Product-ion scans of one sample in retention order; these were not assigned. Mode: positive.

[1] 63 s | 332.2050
99.0955 , 8
127.0343 , 7
141.1259 , 7
169.2193 , 6
185.1793 , 5
193.1718 , 4
195.1644 , 5
209.2310 , 4
212.9127 , 4
250.9748 , 10
268.1794 , 5
269.1303 , 17
287.2633 , 28
288.0544 , 5
290.3121 , 4
297.1736 , 16
314.3391 , 20
315.2800 , 100

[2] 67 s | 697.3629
172.9766 , 7
305.2766 , 13
309.1737 , 5
321.9832 , 10
340.1046 , 28
451.1205 , 5
512.3028 , 12
521.5146 , 8
522.2675 , 6
599.3729 , 9
609.1680 , 6
623.2222 , 6
637.4785 , 6
648.0358 , 5
653.3885 , 6
654.4049 , 8
678.8398 , 32
680.3322 , 100

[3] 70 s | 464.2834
99.1294 , 35
115.0773 , 11
123.1018 , 35
137.1114 , 14
151.1593 , 18
179.1939 , 16
225.0869 , 18
260.2581 , 12
291.0965 , 16
334.2806 , 44
345.0637 , 13
383.3400 , 22
401.2110 , 33
404.1152 , 12
419.3035 , 43
429.0378 , 42
446.1409 , 85
447.1532 , 100

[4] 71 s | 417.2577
267.3011 , 14
272.0988 , 16
285.1352 , 28
287.1968 , 16
306.1374 , 14
312.2116 , 15
317.0799 , 32
319.1386 , 21
328.7746 , 15
331.8818 , 20
332.9895 , 18
355.2325 , 13
361.2343 , 15
372.2367 , 44
373.1417 , 22
399.0898 , 72
400.1142 , 100
400.9254 , 28

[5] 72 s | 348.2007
112.9791 , 24
137.0767 , 19
138.0685 , 16
140.9607 , 8
169.1214 , 14
195.1898 , 13
204.1168 , 19
216.1889 , 12
251.1891 , 15
273.2170 , 10
276.2294 , 10
285.1942 , 56
288.1181 , 14
303.2245 , 71
306.2110 , 8
313.1433 , 20
330.1153 , 76
331.1324 , 100

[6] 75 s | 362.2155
99.1141 , 19
131.0923 , 8
156.9910 , 9
181.1839 , 12
215.1848 , 8
219.2180 , 7
241.1923 , 9
257.3044 , 8
274.2336 , 9
285.3152 , 14
299.2712 , 15
303.3356 , 6
307.1909 , 6
317.3021 , 14
327.1652 , 9
330.8162 , 8
343.6613 , 6
345.1934 , 100

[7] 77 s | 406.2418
95.0803 , 20
97.1060 , 13
98.9706 , 17
123.0970 , 23
157.1087 , 15
187.0917 , 16
203.1448 , 13
219.0570 , 13
233.1388 , 19
276.2305 , 90
292.3441 , 13
316.1266 , 12
343.1973 , 46
361.2126 , 31
363.0007 , 13
371.0881 , 25
388.2430 , 83
389.1798 , 100

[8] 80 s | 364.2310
95.1214 , 17
101.0592 , 26
113.0804 , 19
127.1152 , 15
157.0992 , 14
165.1237 , 20
169.0732 , 33
201.2242 , 18
215.1401 , 18
233.1115 , 18
234.0936 , 24
251.1171 , 20
253.2090 , 13
301.2107 , 13
309.1188 , 14
329.3886 , 13
346.1298 , 100
347.1494 , 62

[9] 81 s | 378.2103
167.2014 , 8
196.1902 , 8
207.1988 , 6
223.2579 , 5
225.8340 , 8
239.2542 , 10
241.2817 , 6
269.3019 , 8
288.7710 , 12
291.2445 , 22
305.3288 , 10
319.2609 , 11
321.2858 , 6
326.2579 , 6
332.9871 , 9
351.1174 , 10
361.2623 , 100
362.0677 , 13

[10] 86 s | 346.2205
125.0511 , 4
141.0563 , 7
159.0233 , 8
181.1689 , 11
216.2393 , 9
217.1414 , 7
218.9646 , 8
220.1733 , 7
249.2569 , 6
265.1984 , 11
269.2062 , 4
283.2410 , 23
283.9665 , 5
287.2599 , 5
301.2297 , 34
311.3127 , 15
329.2180 , 100
342.9278 , 6

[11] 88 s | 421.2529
113.0267 , 12
143.0694 , 12
232.2307 , 20
233.1963 , 9
263.0630 , 14
291.3611 , 24
307.2062 , 14
318.0076 , 11
330.2932 , 14
361.1475 , 18
367.3350 , 13
376.2630 , 100
377.0725 , 30
379.4480 , 12
386.1789 , 11
394.8674 , 11
403.2893 , 96
404.1021 , 21

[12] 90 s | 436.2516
101.1372 , 14
113.0454 , 30
127.0585 , 10
151.0601 , 10
229.0314 , 10
327.0269 , 10
335.1390 , 16
348.4320 , 10
355.3033 , 16
373.2451 , 45
376.1573 , 31
377.1962 , 24
391.3086 , 100
392.2798 , 13
401.2531 , 21
410.9040 , 13
418.4157 , 30
419.2278 , 76

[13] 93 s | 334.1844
97.1296 , 32
101.0443 , 47
113.0941 , 25
125.0791 , 27
157.1158 , 26
167.0846 , 28
169.1306 , 33
171.0808 , 23
193.1648 , 19
204.1545 , 21
231.1965 , 29
271.3068 , 31
274.2668 , 16
275.1539 , 18
289.0591 , 100
292.3613 , 43
316.3080 , 79
317.2498 , 90

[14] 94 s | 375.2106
129.0450 , 11
147.0026 , 10
169.9443 , 14
229.1748 , 13
263.2300 , 19
269.2086 , 11
284.9569 , 31
293.2228 , 11
296.2977 , 12
302.3076 , 21
312.3751 , 15
330.2257 , 12
331.0557 , 20
334.9421 , 11
339.8100 , 34
353.0669 , 15
357.1338 , 100
358.2530 , 71

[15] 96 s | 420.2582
99.0503 , 17
109.1303 , 20
111.0998 , 18
115.1078 , 12
157.1093 , 22
170.9410 , 12
185.1094 , 13
230.1839 , 28
290.1342 , 20
332.3575 , 12
345.2638 , 21
357.0734 , 45
373.0095 , 13
375.1740 , 34
383.8853 , 13
385.2477 , 20
402.3326 , 78
403.2113 , 100

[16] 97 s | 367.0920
137.0972 , 5
165.1411 , 4
181.0438 , 4
207.1961 , 3
209.1220 , 3
237.0974 , 7
249.2354 , 4
253.2168 , 4
265.2573 , 8
267.1734 , 12
279.1985 , 8
293.2332 , 4
307.3202 , 4
308.9945 , 100
321.3405 , 10
331.2823 , 11
340.0291 , 37
349.1478 , 37

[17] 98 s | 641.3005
267.3018 , 30
301.1343 , 8
340.0714 , 8
341.0936 , 8
343.4071 , 5
351.3695 , 6
357.3338 , 5
367.4361 , 5
389.0284 , 8
437.0822 , 5
558.8934 , 10
560.2689 , 11
579.3073 , 5
581.2870 , 9
583.9525 , 6
623.0346 , 17
624.3253 , 100
624.9516 , 6

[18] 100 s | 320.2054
99.1379 , 11
111.0705 , 10
115.1145 , 16
127.0727 , 12
157.1859 , 14
165.1148 , 12
171.1001 , 8
181.0698 , 7
201.1413 , 7
229.0390 , 8
239.1718 , 12
257.1004 , 22
268.0020 , 10
275.2825 , 6
276.1467 , 7
285.2318 , 28
302.3444 , 26
303.1288 , 100

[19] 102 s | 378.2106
111.1339 , 31
112.9484 , 28
123.0472 , 32
124.1600 , 20
130.9772 , 17
141.1293 , 25
157.1777 , 45
179.1366 , 19
183.2325 , 27
231.1859 , 20
248.1972 , 38
315.2967 , 30
318.1638 , 21
333.3953 , 19
343.2566 , 46
360.3131 , 81
361.2110 , 100
363.3886 , 19

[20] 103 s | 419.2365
137.0587 , 20
247.2694 , 29
265.2073 , 34
272.2087 , 22
274.9376 , 38
289.2323 , 20
293.3013 , 36
299.1993 , 26
321.0357 , 30
337.3264 , 25
345.3797 , 25
356.2397 , 92
358.8733 , 32
360.9511 , 20
373.4176 , 20
374.3359 , 57
401.0623 , 71
402.2506 , 100

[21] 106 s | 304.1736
97.0995 , 4
99.1382 , 5
111.1255 , 4
113.0990 , 4
115.1504 , 5
213.2696 , 4
229.1589 , 5
234.0571 , 8
241.1937 , 18
244.0212 , 7
245.1104 , 5
246.1107 , 7
247.2409 , 5
258.9996 , 14
260.1358 , 6
263.0775 , 6
269.1695 , 5
287.0940 , 100

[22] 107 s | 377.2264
157.1255 , 9
170.1895 , 9
207.1190 , 9
247.1811 , 11
259.0641 , 9
289.1473 , 10
314.2055 , 24
317.0340 , 20
319.0229 , 8
332.2322 , 27
332.9015 , 19
341.2012 , 8
342.1306 , 21
343.2813 , 11
347.2218 , 12
349.3191 , 10
359.1790 , 100
360.0701 , 33

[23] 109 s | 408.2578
97.1173 , 22
99.0686 , 28
113.0784 , 32
159.0834 , 12
169.2068 , 18
187.1110 , 17
276.2626 , 11
278.2233 , 27
295.1574 , 11
310.9433 , 13
323.1834 , 24
329.2443 , 13
345.2521 , 25
363.2029 , 28
373.2786 , 17
376.2285 , 14
390.3686 , 100
391.2355 , 45

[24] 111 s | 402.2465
157.0949 , 13
183.1438 , 16
197.1018 , 15
255.1767 , 26
283.0693 , 24
293.1860 , 15
294.0311 , 13
305.0798 , 13
318.0054 , 15
329.0932 , 10
340.1930 , 32
341.2798 , 12
345.1200 , 15
347.2368 , 26
358.7065 , 45
385.1022 , 100
386.1790 , 47
386.7961 , 11

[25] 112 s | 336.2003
95.1031 , 15
121.1338 , 16
123.1143 , 63
168.1757 , 18
182.1046 , 16
212.1779 , 20
223.2156 , 29
235.2665 , 16
276.2929 , 32
278.1509 , 27
282.1813 , 15
285.3425 , 22
290.2836 , 32
291.2404 , 86
300.1248 , 41
301.2409 , 56
318.2955 , 100
319.0021 , 94

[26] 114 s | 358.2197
116.1357 , 40
181.1310 , 18
183.0890 , 20
191.1977 , 21
197.1836 , 23
199.1873 , 23
239.0482 , 19
241.0599 , 20
248.1364 , 23
271.0543 , 35
296.2084 , 40
300.3077 , 42
301.3109 , 23
311.1146 , 19
314.3809 , 23
322.8999 , 50
341.3095 , 100
342.2360 , 45

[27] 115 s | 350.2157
95.1052 , 11
123.0557 , 21
143.1795 , 10
185.0811 , 14
210.1524 , 13
220.0583 , 15
247.0216 , 11
249.1283 , 21
252.2188 , 17
253.1190 , 12
258.1928 , 13
269.1206 , 21
286.9627 , 27
291.3230 , 24
305.1708 , 34
332.2919 , 100
333.2883 , 52
340.7968 , 16

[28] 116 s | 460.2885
141.0190 , 52
181.1140 , 17
237.1416 , 19
289.1694 , 19
303.3675 , 42
307.2542 , 28
321.3307 , 23
363.1260 , 22
385.3907 , 21
398.1674 , 35
399.0656 , 17
401.4274 , 16
405.1664 , 32
416.2784 , 83
417.1671 , 36
425.1207 , 40
443.0814 , 100
444.2814 , 17

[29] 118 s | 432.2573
97.0765 , 14
99.0532 , 11
109.1279 , 11
123.1103 , 9
127.0991 , 15
139.1214 , 11
157.1428 , 14
183.1879 , 12
227.1896 , 11
323.1873 , 14
331.2292 , 12
344.3771 , 12
353.2791 , 13
371.2543 , 46
389.2181 , 48
399.1651 , 38
416.3862 , 33
417.3049 , 100

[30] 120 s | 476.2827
205.1837 , 15
293.2306 , 25
346.3224 , 19
347.3725 , 15
352.9628 , 19
357.2693 , 14
377.3214 , 19
393.1946 , 17
403.2782 , 15
413.2208 , 26
414.2853 , 19
419.2498 , 57
421.2816 , 22
431.2063 , 25
432.0589 , 23
433.0576 , 34
459.2412 , 100
460.3099 , 87

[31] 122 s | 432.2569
113.1279 , 12
127.0068 , 19
157.1389 , 14
211.1550 , 13
234.1396 , 12
275.0619 , 28
289.2397 , 55
307.1568 , 16
321.1065 , 34
352.0778 , 14
370.4213 , 32
373.1436 , 14
383.2941 , 14
388.2810 , 26
398.1443 , 13
403.1320 , 13
415.2825 , 55
416.2880 , 100

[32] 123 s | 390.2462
101.1375 , 12
121.1181 , 10
131.0823 , 11
169.1169 , 14
185.2111 , 16
197.1474 , 11
243.1497 , 20
260.2594 , 17
285.2152 , 15
306.3211 , 20
309.3685 , 11
327.0545 , 46
330.2784 , 14
333.2734 , 17
345.1606 , 91
355.2908 , 17
372.3206 , 24
373.2527 , 100

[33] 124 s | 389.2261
132.9626 , 12
201.2170 , 26
301.1252 , 24
306.2715 , 10
308.2624 , 19
309.2134 , 22
312.1409 , 20
315.3111 , 21
326.1921 , 48
327.2630 , 35
329.0309 , 17
330.3830 , 14
335.7234 , 11
344.3055 , 42
344.9894 , 22
352.8946 , 27
371.2875 , 73
372.3065 , 100

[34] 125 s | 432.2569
97.0875 , 6
99.0998 , 6
111.0834 , 11
123.0505 , 6
127.1402 , 5
157.1200 , 6
171.1073 , 8
212.9337 , 5
302.2587 , 11
327.1738 , 8
344.2547 , 6
355.2721 , 13
369.1990 , 25
386.0334 , 7
387.1952 , 28
397.3222 , 16
414.2393 , 9
415.1936 , 100

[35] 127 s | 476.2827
111.0809 , 8
113.0871 , 12
123.1645 , 15
141.0092 , 9
169.0827 , 10
181.1716 , 12
207.2407 , 12
253.1715 , 13
327.1344 , 9
346.2058 , 31
395.3603 , 15
413.1918 , 47
416.4893 , 8
431.2792 , 31
441.2571 , 42
457.7603 , 13
458.5397 , 26
459.3516 , 100

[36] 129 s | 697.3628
305.3179 , 26
309.1345 , 5
323.2881 , 100
340.1125 , 14
394.3182 , 9
395.2853 , 10
493.2261 , 5
505.2783 , 4
511.3528 , 8
525.7730 , 4
551.1108 , 4
567.2500 , 14
610.4333 , 7
611.1255 , 8
672.1858 , 7
678.2161 , 7
679.0533 , 12
680.4584 , 75

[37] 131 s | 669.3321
277.2856 , 16
295.2356 , 100
295.8688 , 6
340.0916 , 22
340.7826 , 4
366.9624 , 6
369.2197 , 7
484.3442 , 5
509.7024 , 11
538.0721 , 4
552.3275 , 7
565.3240 , 4
597.0625 , 5
609.2921 , 5
625.5074 , 13
650.7887 , 8
651.6265 , 29
652.4346 , 93

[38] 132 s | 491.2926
136.9817 , 24
169.1079 , 18
245.8756 , 20
255.1441 , 28
285.8340 , 23
318.2055 , 25
336.8466 , 17
393.1242 , 18
407.3438 , 23
410.1773 , 18
431.1979 , 30
433.4622 , 21
446.3750 , 20
455.4050 , 20
456.4152 , 35
457.0473 , 31
473.3199 , 100
474.2495 , 40

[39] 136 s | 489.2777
245.0094 , 11
247.2510 , 11
285.2208 , 10
343.2732 , 10
353.1799 , 14
377.1373 , 9
385.2108 , 15
391.1281 , 11
426.1267 , 10
427.7575 , 9
428.8619 , 13
430.1324 , 12
433.3035 , 15
444.4299 , 23
454.2383 , 22
471.0392 , 62
472.2766 , 100
478.0135 , 15

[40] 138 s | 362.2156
97.1297 , 18
115.0834 , 6
135.1339 , 5
141.1710 , 5
155.1497 , 5
157.1697 , 8
181.2180 , 7
185.2092 , 6
231.1910 , 4
232.2033 , 14
281.1823 , 5
285.2621 , 4
299.2360 , 21
302.1789 , 11
317.0674 , 28
327.3974 , 12
344.4201 , 22
345.2348 , 100

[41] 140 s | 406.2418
99.1315 , 26
125.1387 , 11
157.0832 , 11
171.1966 , 9
201.2159 , 8
219.0901 , 18
276.2926 , 100
284.2049 , 9
304.2561 , 17
317.1430 , 9
343.1880 , 40
346.2920 , 31
361.2474 , 46
361.9731 , 11
371.2594 , 23
378.2344 , 9
388.1073 , 45
389.2246 , 100

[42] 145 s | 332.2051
101.1039 , 4
127.0891 , 3
204.2003 , 4
213.1238 , 7
227.2187 , 3
229.1378 , 4
251.1653 , 5
255.1678 , 4
257.1106 , 5
269.2216 , 19
273.6972 , 3
287.2564 , 41
290.6920 , 5
297.0367 , 18
304.2307 , 5
314.0118 , 10
315.2278 , 100
316.1104 , 3

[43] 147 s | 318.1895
101.1191 , 7
109.1429 , 11
111.1426 , 7
123.1578 , 10
141.1341 , 6
154.9918 , 9
157.1439 , 22
165.1087 , 6
167.1929 , 6
169.2212 , 17
215.2550 , 6
241.1513 , 6
243.1924 , 7
255.2315 , 13
273.2328 , 18
283.2500 , 12
300.3586 , 22
301.1218 , 100

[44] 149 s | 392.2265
99.1203 , 16
101.1402 , 11
113.1520 , 30
149.0676 , 50
150.0337 , 20
157.0674 , 12
167.1120 , 13
171.0477 , 15
185.2195 , 11
222.2233 , 13
262.2076 , 22
280.1192 , 37
318.2946 , 13
329.3526 , 16
347.2286 , 16
357.1398 , 20
374.2996 , 100
375.2876 , 75

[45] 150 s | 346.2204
83.0819 , 4
99.0877 , 6
181.1019 , 6
200.1692 , 9
214.2389 , 5
265.2626 , 9
268.3382 , 6
271.2709 , 5
283.1237 , 14
285.9355 , 6
298.1187 , 5
300.3051 , 9
301.2597 , 42
304.2987 , 5
311.2300 , 8
328.0742 , 10
329.2338 , 100
330.1328 , 5

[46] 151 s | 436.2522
99.1098 , 25
122.9530 , 22
137.0109 , 15
155.1293 , 13
179.1266 , 15
183.1687 , 14
193.1316 , 18
234.1645 , 13
273.2416 , 12
275.0103 , 12
323.2043 , 15
362.1179 , 14
373.2334 , 19
391.2469 , 100
392.0195 , 17
401.2658 , 27
418.2158 , 52
419.2041 , 57

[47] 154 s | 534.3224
281.0816 , 21
348.2738 , 11
381.3560 , 9
405.2646 , 36
436.8130 , 10
445.2413 , 10
447.2269 , 13
453.1294 , 11
454.2879 , 11
472.3457 , 10
477.1409 , 10
489.8671 , 11
500.0331 , 10
503.2652 , 21
517.6635 , 47
518.4128 , 29
519.2552 , 100
525.6995 , 13

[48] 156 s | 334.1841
97.1342 , 42
102.1153 , 16
113.1192 , 27
115.1515 , 15
141.0168 , 15
157.1443 , 17
165.0483 , 28
171.0373 , 17
181.1182 , 24
187.2025 , 33
204.2587 , 18
239.2619 , 16
246.1381 , 20
267.1611 , 17
289.0746 , 38
299.3503 , 14
316.2913 , 86
317.1549 , 100

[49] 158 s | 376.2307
97.0536 , 11
99.0123 , 18
115.1391 , 12
123.1127 , 7
159.1228 , 9
169.1733 , 8
170.9624 , 7
215.1627 , 9
246.1835 , 17
296.1016 , 8
297.1167 , 6
302.1500 , 6
313.2985 , 15
316.2025 , 7
331.1767 , 33
341.2508 , 42
358.4257 , 32
359.2338 , 100

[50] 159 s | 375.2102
103.0500 , 7
111.0846 , 12
141.1831 , 11
157.9923 , 10
179.1414 , 11
205.1099 , 12
277.9480 , 13
286.2274 , 7
293.2129 , 9
299.2884 , 13
314.7680 , 7
316.2115 , 8
329.3354 , 18
340.0617 , 20
341.2400 , 10
345.1538 , 29
357.3468 , 57
358.2781 , 100

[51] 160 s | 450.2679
99.1252 , 16
123.1145 , 18
130.9849 , 13
187.1264 , 19
296.2434 , 25
320.1246 , 28
322.2928 , 14
351.3892 , 27
369.1432 , 13
404.3783 , 13
405.2132 , 35
415.3861 , 35
417.9782 , 18
432.3472 , 73
433.2628 , 94
439.0796 , 19
441.7016 , 100
442.3640 , 54

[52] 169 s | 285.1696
155.1265 , 2
179.1683 , 2
183.1005 , 6
197.1227 , 6
203.1190 , 2
207.2110 , 2
211.1214 , 3
221.1803 , 12
223.1771 , 2
225.1397 , 3
229.0937 , 14
231.1500 , 2
239.1967 , 79
249.1435 , 8
267.1536 , 100
268.1392 , 6

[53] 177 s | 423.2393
198.9704 , 4
311.0629 , 10
321.2270 , 9
323.2646 , 4
339.3128 , 3
349.3282 , 4
359.3261 , 5
363.3195 , 7
367.2039 , 12
377.3295 , 15
378.3448 , 4
387.3174 , 12
388.3004 , 4
395.2659 , 7
405.2792 , 100
406.2050 , 21
414.6526 , 36
415.3485 , 8

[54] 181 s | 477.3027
364.1948 , 5
365.2103 , 8
419.4836 , 4
420.3257 , 32
421.2537 , 100
459.3653 , 5
460.3126 , 10
468.7653 , 6

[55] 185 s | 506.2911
99.1372 , 14
111.1035 , 16
113.1000 , 16
115.0694 , 12
123.0453 , 24
157.0511 , 38
376.2632 , 36
379.2869 , 14
431.2567 , 13
439.2667 , 24
443.2074 , 17
450.1895 , 13
455.3289 , 18
461.2403 , 26
471.2696 , 62
488.5678 , 95
489.3250 , 100
497.7763 , 66

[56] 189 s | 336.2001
101.0241 , 14
111.0914 , 9
115.1007 , 12
123.0891 , 28
141.1521 , 14
169.1100 , 29
204.1494 , 10
206.1983 , 8
215.2477 , 9
235.1698 , 11
251.1345 , 8
269.3129 , 8
276.2955 , 10
290.1850 , 9
291.1596 , 12
301.2737 , 31
318.1634 , 100
319.2440 , 71

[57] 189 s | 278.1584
97.1027 , 8
99.0510 , 9
101.1085 , 6
115.0606 , 19
125.1585 , 10
143.1378 , 10
164.0873 , 11
165.1565 , 7
181.0494 , 6
188.1496 , 6
201.2115 , 7
204.1601 , 35
215.1296 , 28
218.2384 , 18
243.0764 , 75
250.2713 , 7
260.1649 , 100
261.1550 , 52

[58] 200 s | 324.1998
199.1948 , 4
211.1866 , 3
251.3099 , 5
255.2337 , 5
262.2639 , 3
264.2242 , 10
266.3174 , 4
268.2692 , 5
278.2323 , 6
279.2420 , 32
288.2561 , 11
289.1355 , 54
292.3123 , 13
293.2720 , 5
296.3196 , 7
306.1868 , 100
307.1981 , 35
316.2921 , 22

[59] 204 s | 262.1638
99.0610 , 3
113.0544 , 3
127.0580 , 5
185.0511 , 3
217.1164 , 100
227.1205 , 12
244.0854 , 8
245.1193 , 19

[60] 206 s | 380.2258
97.0843 , 6
99.0760 , 7
101.0851 , 5
111.0532 , 5
115.0847 , 7
123.1299 , 15
268.1986 , 7
296.2126 , 16
317.0687 , 6
320.3721 , 6
327.2071 , 5
334.2380 , 13
335.1860 , 55
344.3467 , 11
345.2214 , 17
348.4131 , 6
362.2235 , 100
363.2003 , 46

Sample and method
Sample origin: Homo sapiens
MS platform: LTQ Orbitrap Velos
Preparation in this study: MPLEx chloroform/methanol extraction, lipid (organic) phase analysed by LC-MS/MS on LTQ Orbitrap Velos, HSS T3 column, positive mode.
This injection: method: lipidomics, positive mode, HSS T3 column, LTQ Orbitrap Velos; extract: MPLEx chloroform phase (lipids); material: primary human microvascular endothelial cells; time: 12 h; treatment: mock infection
Title: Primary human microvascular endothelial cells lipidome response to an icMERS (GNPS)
